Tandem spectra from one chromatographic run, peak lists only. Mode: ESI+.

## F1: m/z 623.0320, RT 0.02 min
269.937 4
289.943 6
331.957 6
351.960 7
352.948 5
353.955 6
373.961 5
393.969 16
413.973 8
415.975 6
455.986 14
475.991 14
477.990 28
540.006 72
541.008 7
558.015 25
559.011 4
623.033 100

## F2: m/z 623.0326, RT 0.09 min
269.935 4
289.942 5
290.928 5
331.953 8
351.959 8
353.960 5
393.974 17
413.970 10
415.975 11
455.986 15
457.986 7
475.991 22
477.991 30
478.985 4
540.006 80
541.009 10
558.016 26
623.031 100

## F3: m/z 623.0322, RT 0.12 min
125.991 5
269.935 4
289.946 5
329.960 5
331.953 6
351.962 9
393.969 18
413.977 12
415.971 10
455.986 12
457.980 5
475.993 16
477.991 35
478.991 5
540.007 85
541.009 8
558.016 25
623.032 100

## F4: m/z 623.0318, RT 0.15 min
245.926 5
291.939 5
331.952 10
351.958 8
393.970 24
395.962 5
413.976 8
415.975 7
455.984 15
457.983 8
475.993 25
477.988 36
540.007 85
541.011 8
558.016 34
602.028 4
623.030 100

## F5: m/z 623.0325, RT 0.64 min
289.944 4
290.928 4
331.954 7
333.953 6
351.962 6
353.961 4
373.961 4
393.969 12
413.979 12
415.968 13
455.989 12
475.994 10
477.988 28
540.006 76
541.005 8
558.014 22
559.019 4
623.032 100

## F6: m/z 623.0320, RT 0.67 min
125.991 4
274.932 5
289.942 5
291.939 5
331.956 8
391.983 5
393.971 18
413.979 8
415.971 17
455.986 14
457.982 7
475.995 21
477.988 34
540.005 78
541.010 12
558.014 17
559.017 5
623.031 100

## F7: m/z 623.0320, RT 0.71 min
289.941 8
329.958 5
331.950 7
351.959 9
373.968 6
393.971 23
395.967 5
413.974 9
415.971 11
455.989 11
457.987 8
475.999 20
477.989 32
478.991 5
540.005 100
541.015 7
558.018 38
623.033 97

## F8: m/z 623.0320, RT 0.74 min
245.938 4
287.952 4
289.945 9
291.938 5
331.951 8
351.965 5
373.962 5
393.968 16
413.974 11
415.969 13
455.988 18
475.993 15
477.989 27
478.983 6
540.006 90
541.010 12
558.016 28
623.032 100

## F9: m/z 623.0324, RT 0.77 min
269.935 5
290.927 6
331.955 10
333.950 6
351.961 7
393.973 13
395.971 6
413.976 9
415.971 11
455.987 12
475.991 18
477.989 34
478.987 6
540.005 94
541.013 7
558.017 28
623.031 100

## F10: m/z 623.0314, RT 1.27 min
291.941 5
331.953 10
351.960 4
352.953 4
353.954 6
373.963 4
393.974 21
413.980 13
415.974 13
455.987 12
457.982 5
475.991 21
477.990 36
540.004 93
541.012 14
558.016 33
559.017 5
623.032 100

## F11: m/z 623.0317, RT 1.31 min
269.934 6
274.933 4
291.937 4
331.952 8
351.959 9
353.958 5
393.971 14
413.978 7
415.970 12
455.990 14
457.983 6
475.997 17
477.989 29
540.005 71
541.009 8
558.016 28
559.021 5
623.033 100

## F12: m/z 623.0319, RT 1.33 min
247.932 4
289.943 7
292.926 4
309.949 6
329.955 4
331.957 7
353.956 6
393.969 9
413.978 11
415.974 10
455.988 13
457.983 4
475.993 20
477.990 30
540.006 86
541.010 8
558.014 26
623.032 100

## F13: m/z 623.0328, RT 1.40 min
287.945 5
331.952 5
393.972 20
413.980 14
415.970 10
455.986 16
475.992 13
477.989 25
540.007 82
541.011 12
558.019 29
623.032 100

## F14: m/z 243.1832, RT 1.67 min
81.067 16
84.081 16
91.053 5
101.057 7
102.090 100
123.081 9
123.114 29
124.083 5
128.106 14
133.100 5
153.093 6
163.110 5
169.084 5
172.985 6

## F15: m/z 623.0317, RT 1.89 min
289.942 6
309.950 5
329.957 5
331.952 8
351.960 10
353.955 5
393.969 23
413.978 12
415.974 10
455.988 17
457.980 4
475.995 17
477.988 34
478.984 5
540.005 78
541.005 8
558.017 28
623.033 100

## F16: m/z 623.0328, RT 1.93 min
289.946 5
311.945 4
331.952 8
351.958 5
371.963 4
393.971 15
413.978 8
415.969 8
455.986 15
475.993 14
477.992 27
540.005 77
541.010 14
558.018 36
623.031 100

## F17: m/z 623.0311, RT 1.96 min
289.947 7
329.955 6
331.952 9
351.963 6
393.971 20
395.963 6
413.977 17
415.975 19
455.989 15
457.985 8
475.994 19
477.988 32
540.004 98
541.011 10
558.018 34
623.033 100

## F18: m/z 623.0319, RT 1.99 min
125.991 4
291.937 4
331.956 7
333.947 4
336.954 4
351.961 5
393.967 20
413.974 15
415.975 11
455.983 18
457.983 6
475.989 21
477.990 41
540.005 84
541.003 11
558.017 34
559.018 6
623.032 100

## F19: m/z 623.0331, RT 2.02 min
247.931 6
289.946 8
331.954 10
333.950 5
351.961 11
393.970 15
411.985 5
413.977 14
415.973 14
455.985 12
457.984 5
475.993 15
477.988 30
478.982 5
540.008 87
541.010 9
558.014 33
623.032 100

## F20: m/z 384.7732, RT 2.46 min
81.073 6
84.078 6
102.091 100
103.097 10
123.117 33
124.118 9
125.059 6
128.102 6
145.046 9
184.169 11
197.076 7
202.108 47
228.123 11
234.176 12
284.185 19
285.188 7
302.194 5
384.779 6

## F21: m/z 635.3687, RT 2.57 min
123.119 5
166.153 5
184.168 41
185.168 4
202.106 6
216.122 26
223.096 4
298.200 21
299.212 4
302.191 5
366.136 4
385.267 5
386.285 4
499.301 9
500.306 4
599.388 100
600.397 41
601.392 10

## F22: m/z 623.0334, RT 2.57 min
269.938 5
331.952 8
351.960 7
353.958 5
393.972 14
413.974 11
415.974 11
455.987 13
457.981 6
475.990 14
477.989 23
540.006 74
541.002 9
558.016 19
559.014 4
623.032 100

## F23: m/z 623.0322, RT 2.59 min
125.991 6
269.932 5
290.928 5
331.952 13
351.959 7
393.971 24
395.970 5
413.984 11
415.971 15
455.991 14
457.985 7
475.993 17
477.989 28
540.008 95
541.008 9
558.013 33
559.017 5
623.034 100

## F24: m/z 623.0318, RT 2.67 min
204.973 4
289.943 6
290.927 5
331.954 7
351.962 10
353.955 4
373.961 5
393.969 21
413.973 12
415.974 16
455.989 11
475.992 16
477.989 33
478.989 6
540.007 86
541.005 11
558.015 35
623.031 100

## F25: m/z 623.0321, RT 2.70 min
125.989 4
287.947 4
331.955 10
351.958 6
353.956 4
393.971 18
413.980 11
415.976 6
455.986 10
457.985 4
475.994 15
477.989 25
478.967 5
494.004 4
540.006 74
541.012 8
558.016 22
623.032 100

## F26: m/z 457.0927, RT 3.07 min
211.096 8
225.112 9
226.087 23
227.090 12
237.103 8
241.110 10
251.091 10
267.013 8
269.105 100
270.112 10
363.064 17
391.062 29
393.056 25
403.063 38
405.063 14
439.083 41
440.080 16
441.083 44

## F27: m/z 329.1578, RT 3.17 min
86.939 8
118.065 5
119.072 14
132.056 5
146.059 4
152.021 4
165.066 100
166.021 4
166.068 20
167.072 7
183.062 4
208.035 6
231.989 6
233.002 7
259.998 5
261.991 33
278.994 22
279.998 7

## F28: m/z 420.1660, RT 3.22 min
107.084 9
123.041 12
163.072 100
177.088 48
179.058 9
207.029 17
207.097 31
234.091 10
239.124 27
261.077 32
262.086 14
289.069 29
290.073 12
318.076 20
334.091 19
335.103 16
403.138 9
418.259 14

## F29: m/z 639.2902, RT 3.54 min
120.042 9
146.023 43
177.066 100
178.068 10
181.085 9
204.101 63
236.071 14
263.163 13
267.116 9
281.174 8
295.108 94
296.112 15
316.085 12
323.145 14
325.168 10
341.159 12
357.157 9
367.173 10

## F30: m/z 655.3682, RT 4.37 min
209.190 62
217.158 14
235.169 48
237.185 38
245.154 35
247.169 15
255.195 100
256.198 16
263.164 46
265.179 22
273.148 20
281.175 13
283.190 26
291.159 29
293.175 13
309.169 10
311.185 13
327.179 14

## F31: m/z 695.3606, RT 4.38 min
209.191 9
237.186 8
247.169 3
255.195 19
256.196 3
265.179 8
279.192 4
283.190 20
284.194 4
293.174 3
311.184 7
323.183 6
329.195 4
349.161 4
351.178 8
369.188 100
370.192 21
371.193 3

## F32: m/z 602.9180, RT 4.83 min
111.081 9
123.079 6
137.057 7
142.135 9
194.154 100
195.099 8
195.157 15
222.149 69
223.152 13
245.200 6
312.229 9
328.223 8
329.158 7
397.279 9
443.334 10
546.355 9
556.420 36
557.413 10

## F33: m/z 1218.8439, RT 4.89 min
174.160 4
194.150 3
222.147 9
435.285 3
439.215 4
546.353 6
564.373 5
631.405 15
632.406 8
649.417 14
650.412 6
762.495 10
763.501 5
875.588 10
960.636 9
961.650 3
1216.809 5
1218.847 100

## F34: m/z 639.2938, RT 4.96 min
123.042 5
136.039 13
146.023 67
147.027 9
177.065 100
178.070 9
181.083 5
209.079 8
224.070 6
237.111 5
252.064 21
255.115 5
264.065 5
280.060 63
281.065 12
307.006 6
309.001 7
311.103 7

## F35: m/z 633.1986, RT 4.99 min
106.041 10
115.989 7
123.041 10
136.038 100
137.044 8
211.093 4
241.007 5
274.998 28
276.999 17
286.998 33
288.004 6
288.997 18
305.009 63
306.012 12
307.008 45
308.008 5
329.161 5
369.192 4

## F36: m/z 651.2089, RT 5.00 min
136.039 48
165.065 13
199.106 7
209.190 14
237.185 7
241.005 17
243.003 11
255.196 12
274.998 100
276.002 9
276.996 58
278.994 7
282.183 8
286.999 24
288.997 17
305.008 57
307.007 38
308.009 8

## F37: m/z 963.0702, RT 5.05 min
270.146 11
296.198 16
355.197 40
356.201 10
440.251 52
441.255 12
454.265 11
537.340 9
568.311 8
653.362 34
654.363 10
738.415 44
739.415 13
816.497 100
817.501 50
818.502 17
823.467 42
824.466 23

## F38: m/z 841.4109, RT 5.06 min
95.085 2
99.044 2
123.041 1
137.058 2
145.048 4
147.116 2
177.091 1
189.091 6
202.085 2
203.179 6
219.113 100
220.115 16
221.113 2
253.102 1
253.137 1
315.135 2
495.255 2
841.412 17

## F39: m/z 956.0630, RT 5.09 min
270.144 12
282.179 27
355.198 42
395.268 9
440.250 40
441.251 10
454.266 14
523.330 9
653.362 40
654.363 11
738.416 33
739.423 11
802.482 100
803.484 41
804.485 10
823.471 29
824.471 19
910.488 9

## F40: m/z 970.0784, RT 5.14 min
270.146 16
296.198 13
355.197 49
356.200 8
408.225 9
454.266 67
455.271 19
537.342 8
582.326 8
667.379 28
668.384 11
752.429 31
753.433 15
816.498 100
817.501 49
818.508 10
837.486 36
838.486 20

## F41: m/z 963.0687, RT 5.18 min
270.143 11
282.181 13
355.197 45
395.266 9
408.227 9
454.266 68
455.267 15
456.274 9
523.325 12
582.323 9
667.377 27
752.428 33
753.436 12
802.484 100
803.486 50
804.492 12
837.483 38
838.482 16

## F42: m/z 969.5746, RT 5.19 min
270.144 25
355.197 75
440.407 26
441.414 14
454.266 72
455.270 12
667.376 22
668.385 15
752.429 38
753.443 13
802.474 28
803.482 11
816.503 13
824.463 100
825.460 33
826.465 17
837.485 48
967.513 12

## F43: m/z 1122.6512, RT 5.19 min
270.146 8
355.198 37
356.201 9
440.411 9
441.414 8
454.267 100
455.271 24
456.267 6
582.324 9
583.327 12
667.376 43
668.372 17
689.335 6
752.428 34
753.433 17
837.482 48
838.477 20
1122.651 8

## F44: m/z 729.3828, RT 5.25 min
123.041 21
137.058 11
141.056 11
179.104 10
181.083 15
183.066 24
195.101 9
197.079 10
203.142 9
209.077 19
237.109 13
279.153 8
341.160 12
369.191 11
381.185 10
385.184 17
691.459 15
727.437 100

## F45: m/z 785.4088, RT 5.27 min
123.041 3
137.058 4
153.052 2
181.084 2
197.079 4
219.063 3
295.148 2
311.142 2
325.138 3
351.178 4
369.189 55
370.191 12
439.210 100
440.213 27
441.214 6
457.218 3
751.617 2
785.406 11

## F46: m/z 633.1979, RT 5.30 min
106.041 12
115.989 9
136.039 100
137.040 6
165.065 6
177.065 12
206.037 6
241.005 20
243.003 12
265.177 9
274.998 20
276.996 12
286.999 46
288.000 8
288.995 26
305.009 36
306.011 7
307.006 28

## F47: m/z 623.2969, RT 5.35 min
146.023 75
147.027 6
177.065 100
178.068 6
209.081 5
236.070 22
237.077 5
237.110 6
239.116 6
264.065 31
265.068 9
393.970 5
455.984 9
475.991 6
477.989 17
540.006 46
541.008 6
558.018 16

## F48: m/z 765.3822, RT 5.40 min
121.101 1
123.041 2
137.058 2
183.065 3
193.084 1
197.079 1
219.061 4
220.071 3
325.136 3
349.163 13
350.163 4
383.153 1
421.215 1
439.209 100
440.214 24
441.215 3
457.217 2
765.382 2

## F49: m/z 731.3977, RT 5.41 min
123.041 19
137.056 20
139.038 16
161.131 17
167.068 14
179.105 21
181.086 15
183.064 100
193.086 15
195.097 15
197.081 50
203.144 50
207.102 15
255.124 25
289.143 16
295.156 20
727.466 14
728.467 76

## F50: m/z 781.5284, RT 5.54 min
123.040 12
123.079 7
137.057 13
184.073 6
195.097 10
209.081 6
211.093 6
219.099 7
237.108 6
253.141 5
277.142 6
355.290 6
357.152 5
455.188 7
465.242 6
693.483 9
779.423 6
781.527 100

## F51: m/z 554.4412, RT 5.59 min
81.071 6
95.084 4
102.090 7
123.042 8
123.081 5
123.117 19
137.058 6
195.099 5
209.078 6
219.110 17
251.123 5
283.262 30
284.266 7
295.118 4
295.151 6
340.322 100
341.324 24
554.441 25

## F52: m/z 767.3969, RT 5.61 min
197.078 2
219.063 3
220.068 2
232.066 1
269.114 1
325.141 1
329.155 1
339.158 1
351.178 15
352.179 2
355.147 1
421.199 2
439.209 100
440.213 25
441.215 5
457.221 1
462.278 1
767.397 3

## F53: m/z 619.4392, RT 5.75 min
97.064 2
113.058 2
123.042 2
193.081 2
209.076 3
255.121 2
329.157 3
331.953 3
388.249 4
393.970 2
413.979 2
415.972 3
457.982 2
475.997 3
477.986 9
540.007 16
558.020 5
619.440 100

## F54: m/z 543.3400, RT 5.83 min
123.041 5
137.096 2
138.062 2
181.084 2
195.098 3
209.077 4
223.093 3
232.133 4
237.107 3
253.137 2
255.122 3
295.115 2
295.149 2
407.240 100
408.245 27
409.247 5
487.276 4
543.341 59

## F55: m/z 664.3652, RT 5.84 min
123.042 16
123.078 14
195.098 10
197.078 11
209.076 10
211.095 9
223.093 11
237.110 14
251.126 12
255.120 12
295.154 9
329.159 14
341.159 13
351.179 9
369.186 9
602.361 11
662.397 13
664.366 100

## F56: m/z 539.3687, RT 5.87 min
163.073 5
191.116 6
237.110 5
265.118 9
265.188 5
293.185 9
317.152 15
318.154 5
321.180 100
322.181 20
339.192 6
367.260 5
395.252 45
396.253 9
407.241 85
408.243 6
469.325 7
539.367 5

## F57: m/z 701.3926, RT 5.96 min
191.179 8
209.190 89
210.193 15
219.175 9
237.184 37
247.169 13
255.195 64
256.197 9
265.179 100
266.184 17
283.191 63
284.194 11
293.175 55
294.178 10
311.187 15
326.200 12
327.197 39
337.183 9

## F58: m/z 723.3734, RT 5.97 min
169.012 4
279.194 4
305.183 2
323.183 8
351.178 100
352.181 16
353.183 3
369.191 12
370.193 2
376.179 3
377.175 12
379.170 2
394.186 2
395.184 7
396.190 2
523.197 5
720.427 4
721.434 4

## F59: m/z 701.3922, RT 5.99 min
191.180 9
209.190 79
210.192 14
219.176 10
237.185 30
247.169 15
255.195 63
256.199 14
265.179 100
266.184 21
283.191 49
284.195 8
293.175 41
294.176 7
311.186 11
326.200 7
327.198 34
337.183 7

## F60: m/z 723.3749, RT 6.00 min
123.041 3
137.058 3
169.010 3
209.079 4
237.112 3
255.122 3
279.192 3
323.183 7
351.177 85
352.185 15
353.185 3
369.190 11
376.185 3
377.175 7
395.185 9
490.313 3
720.429 16
721.508 100

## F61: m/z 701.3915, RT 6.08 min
123.041 10
209.190 93
210.192 18
219.174 9
237.185 34
247.171 14
255.195 70
256.199 12
265.179 100
266.182 19
283.190 62
284.194 14
293.174 47
294.178 11
309.188 8
311.185 14
326.202 8
327.196 42

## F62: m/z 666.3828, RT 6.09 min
123.041 19
152.081 8
153.051 7
181.083 8
197.078 12
237.108 8
251.124 7
255.124 8
266.148 10
269.134 7
295.152 15
309.165 18
329.158 8
407.239 100
408.246 19
409.251 7
421.256 42
422.261 9

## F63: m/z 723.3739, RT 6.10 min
123.041 8
137.057 6
169.011 5
209.079 5
237.110 5
279.194 8
323.148 9
323.181 10
325.162 5
327.141 10
329.156 7
351.178 100
352.182 20
369.188 12
377.174 11
395.186 11
421.257 21
422.260 6

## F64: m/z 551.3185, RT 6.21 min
123.041 11
179.072 12
183.063 7
193.083 7
209.078 8
223.096 8
225.076 16
237.107 9
251.091 8
255.121 7
307.154 7
377.193 36
378.198 8
437.217 8
489.320 22
495.262 10
549.341 92
551.319 100

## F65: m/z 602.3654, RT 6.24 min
209.078 3
228.137 8
246.148 14
247.134 3
256.134 4
274.144 15
292.155 24
293.157 3
310.166 4
329.156 4
366.226 4
370.197 5
430.221 11
482.324 4
490.242 4
542.344 26
543.350 11
602.368 100

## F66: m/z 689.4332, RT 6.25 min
123.041 12
137.055 8
237.106 9
254.154 6
279.118 10
300.159 9
318.171 17
329.156 10
336.178 6
387.196 8
430.294 10
436.288 6
568.360 7
607.435 15
628.387 22
629.413 35
630.416 14
689.432 100

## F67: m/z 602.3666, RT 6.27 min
228.139 6
246.148 9
247.095 13
257.080 10
274.144 9
275.090 8
292.154 16
303.160 7
322.129 5
331.153 40
332.157 12
349.164 10
430.223 8
542.346 22
543.351 5
548.319 23
549.321 6
602.367 100

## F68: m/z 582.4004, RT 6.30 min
169.049 21
179.033 14
202.123 17
204.137 28
230.117 87
231.120 12
232.133 100
233.136 15
248.127 25
258.111 15
260.128 13
276.123 81
277.126 14
294.134 25
302.102 20
304.118 39
322.129 53
323.134 11

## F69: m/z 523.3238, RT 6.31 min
123.079 1
163.072 1
207.065 1
225.078 2
237.110 1
267.116 1
347.183 1
409.187 1
465.247 11
466.251 3
467.257 1
521.309 100
523.321 13

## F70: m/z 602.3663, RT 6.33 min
123.040 2
181.084 1
195.100 2
197.078 1
209.080 2
255.122 1
329.155 1
353.177 3
409.276 1
428.240 2
490.240 1
521.397 2
528.296 1
543.378 4
546.303 11
547.306 4
548.318 4
602.367 100

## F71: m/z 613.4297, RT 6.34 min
123.041 65
137.056 29
181.083 51
195.098 25
209.077 20
237.110 16
253.104 18
253.139 22
255.122 30
267.120 18
269.101 27
293.138 16
293.177 17
308.148 18
309.162 16
329.154 16
341.153 24
613.430 100

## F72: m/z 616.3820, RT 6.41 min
123.040 4
181.084 4
197.076 3
209.076 3
223.092 4
246.149 6
255.124 3
290.141 3
311.151 5
313.162 4
329.155 6
488.260 3
557.395 5
560.318 11
561.330 3
562.337 27
563.340 7
616.382 100

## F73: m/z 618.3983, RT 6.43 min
123.042 15
137.056 8
195.099 14
197.075 9
223.094 10
255.120 8
295.098 10
311.150 8
320.151 10
329.156 7
369.169 9
540.006 16
558.015 8
560.324 7
615.461 11
616.385 100
616.461 7
618.397 83

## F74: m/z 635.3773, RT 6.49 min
123.041 10
187.075 10
205.085 10
207.098 7
209.078 11
233.081 14
251.091 40
269.102 34
307.155 7
325.164 11
329.157 11
463.235 9
575.356 33
576.361 12
632.415 18
632.480 8
633.428 11
635.376 100

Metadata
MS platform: impact HD
Preparation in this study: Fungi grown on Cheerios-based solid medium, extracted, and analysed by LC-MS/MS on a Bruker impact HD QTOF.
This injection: run type: medium control; medium: Cheerios-based medium; material: fungal culture extract
Data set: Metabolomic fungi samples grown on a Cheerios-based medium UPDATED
